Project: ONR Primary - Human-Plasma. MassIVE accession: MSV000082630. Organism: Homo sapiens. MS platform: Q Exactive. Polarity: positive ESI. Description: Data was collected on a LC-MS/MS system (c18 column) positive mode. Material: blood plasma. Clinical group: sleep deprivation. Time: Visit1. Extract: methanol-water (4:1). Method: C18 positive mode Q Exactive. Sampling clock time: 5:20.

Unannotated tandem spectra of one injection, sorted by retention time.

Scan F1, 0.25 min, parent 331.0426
m 5 to 25%: 199.0760; 142.0173; 261.0752; 271.0269; 191.0403; 172.0280; 217.0855; 125.1075. s over 25%: 287.0547; 80.9478; 96.9217; 243.0653; 82.9449; 225.0545; 56.9651; 305.0633; 269.0435; 98.9186.

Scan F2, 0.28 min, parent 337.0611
w up to 5%: 80.9479; 160.0344; 164.0290; 62.9820; 261.0452. m 5 to 25%: 132.0029; 279.0555; 203.0762; 175.0450; 138.0523; 217.0556; 247.0662; 233.0506; 221.0871; 146.0185; 178.0082. s over 25%: 337.0609; 204.0240.

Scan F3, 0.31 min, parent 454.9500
m 5 to 25%: 454.9474; 96.9218; 162.0498; 381.0228. s over 25%: 396.9904; 80.9479; 418.9818.

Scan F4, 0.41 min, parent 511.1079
w up to 5%: 269.0453; 413.0732; 127.0871; 198.1370. m 5 to 25%: 243.0646; 225.0541; 305.0652; 349.0569; 385.8404. s over 25%: 331.0440; 287.0540.

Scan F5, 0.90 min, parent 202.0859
m 5 to 25%: 157.0758; 156.0806. s over 25%: 184.0756; 202.0860.

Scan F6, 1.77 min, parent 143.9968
m 5 to 25%: 102.9702; 97.0075; 120.9808. s over 25%: 84.9597; 120.0235; 122.0191.

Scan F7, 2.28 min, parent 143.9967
w up to 5%: 102.0129. m 5 to 25%: 102.9701; 120.9805. s over 25%: 84.9597; 120.0234; 122.0191; 97.0074.

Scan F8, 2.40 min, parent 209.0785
m 5 to 25%: 162.1273; 102.9701; 167.0692; 120.9801; 108.9674; 112.1148. s over 25%: 84.9596; 190.1221; 209.0782; 143.9966; 191.1259.

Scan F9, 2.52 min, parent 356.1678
w up to 5%: 186.8512; 249.2617. s over 25%: 356.1700.

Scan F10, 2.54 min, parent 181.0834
w up to 5%: 181.0840; 93.0690; 146.1441; 86.9150. m 5 to 25%: 134.0123; 139.9889; 140.9510; 135.0073; 148.9617. s over 25%: 56.9652; 116.9720; 97.9912; 116.0017; 140.0685.

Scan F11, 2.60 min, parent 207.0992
m 5 to 25%: 102.9702; 120.9807; 125.9863. s over 25%: 84.9597; 207.0989; 143.9965.

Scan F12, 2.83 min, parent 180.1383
m 5 to 25%: 116.9716. s over 25%: 56.9652; 180.1378; 116.0017; 97.9911; 134.0123.

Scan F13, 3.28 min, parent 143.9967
w up to 5%: 102.0127. m 5 to 25%: 102.9702; 120.9805; 79.0180; 88.0232; 60.9580; 78.9972. s over 25%: 122.0190; 84.9597; 120.0234; 97.0075.

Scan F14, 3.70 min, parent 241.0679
m 5 to 25%: 81.0697; 241.0696; 57.9020. s over 25%: 58.0655; 123.1166.

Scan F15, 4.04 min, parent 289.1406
m 5 to 25%: 242.9064; 160.0215; 182.1956; 66.9696; 53.0707. s over 25%: 90.9765; 289.1410; 220.9344.

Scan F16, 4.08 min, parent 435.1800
w up to 5%: 399.2003; 290.2101; 111.8586; 121.9513; 208.2391; 149.0840; 121.0077. s over 25%: 435.1747.

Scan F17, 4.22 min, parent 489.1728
w up to 5%: 145.8864; 77.8876. m 5 to 25%: 172.9425; 190.9535; 407.1208; 345.1732; 363.1844; 216.1213; 187.8953. s over 25%: 443.1402; 425.1296.

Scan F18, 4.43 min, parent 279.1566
w up to 5%: 200.9865; 149.1146. s over 25%: 279.1560; 80.9478.

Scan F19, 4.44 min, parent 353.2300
w up to 5%: 81.9831; 78.9835. m 5 to 25%: 275.6981; 67.0919. s over 25%: 353.2298.

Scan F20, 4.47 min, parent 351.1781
m 5 to 25%: 69.0449; 334.3727; 109.0285. s over 25%: 351.1779.

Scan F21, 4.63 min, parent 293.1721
m 5 to 25%: 114.0549. s over 25%: 160.0603; 132.0654; 293.1714.

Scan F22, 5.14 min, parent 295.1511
w up to 5%: 120.8531; 56.0371. m 5 to 25%: 277.2157; 121.1006. s over 25%: 295.1504.

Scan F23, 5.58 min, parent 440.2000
w up to 5%: 440.2603. m 5 to 25%: 440.2032; 439.2628. s over 25%: 439.1993.

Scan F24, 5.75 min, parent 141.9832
m 5 to 25%: 72.9372; 59.9307; 113.9634; 120.0234; 75.0998; 60.9580; 90.9475; 70.0128; 58.9610; 131.9743. s over 25%: 118.9672; 79.0179; 88.0231.

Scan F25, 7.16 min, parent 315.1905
m 5 to 25%: 123.0495; 267.9698; 164.0174; 75.0873; 225.8424; 76.0477; 60.9650. s over 25%: 315.1912.

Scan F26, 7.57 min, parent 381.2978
s over 25%: 145.0419; 129.0472; 321.1983; 173.0940; 123.9885; 137.9693; 78.0130; 246.7983.

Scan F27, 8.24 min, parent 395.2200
m 5 to 25%: 330.1803; 116.9843; 170.9946; 145.0155; 191.0211; 203.0209; 348.1903; 181.0519; 185.0112. s over 25%: 331.1776; 189.0056; 174.9899; 173.0103; 349.1879; 313.1659; 177.0054; 158.9952; 116.9716.

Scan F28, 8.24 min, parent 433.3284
w up to 5%: 307.1336; 371.2196; 81.0699. m 5 to 25%: 311.1657; 309.1501; 327.1589; 95.0853. s over 25%: 329.1769; 433.3269; 347.1871.

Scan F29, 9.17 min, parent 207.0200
w up to 5%: 113.9636; 124.0869. m 5 to 25%: 184.0011; 165.1139; 165.9909; 116.9715; 156.9909. s over 25%: 115.9639; 133.9744.

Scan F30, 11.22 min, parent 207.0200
w up to 5%: 156.9900. m 5 to 25%: 184.0014; 165.9904; 116.9716. s over 25%: 115.9639; 133.9744.

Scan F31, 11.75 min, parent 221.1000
w up to 5%: 153.9801; 176.0805; 175.1228; 72.9373; 134.0709; 203.0913; 151.0865. m 5 to 25%: 113.9635; 179.0922; 178.9908; 163.0865; 174.9791; 131.9740; 161.0821; 90.9476. s over 25%: 156.9691; 138.9589; 155.9744.

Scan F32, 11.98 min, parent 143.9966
w up to 5%: 97.0284. m 5 to 25%: 122.0190; 120.9647; 56.9652; 70.0127; 102.9701; 62.9294; 60.9580; 120.9804; 120.0235; 103.9553. s over 25%: 79.0179; 88.0231; 121.9660; 84.9596.

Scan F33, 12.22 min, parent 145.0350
w up to 5%: 103.9552. m 5 to 25%: 84.9596; 97.0075; 62.9294. s over 25%: 122.0190; 121.9659.
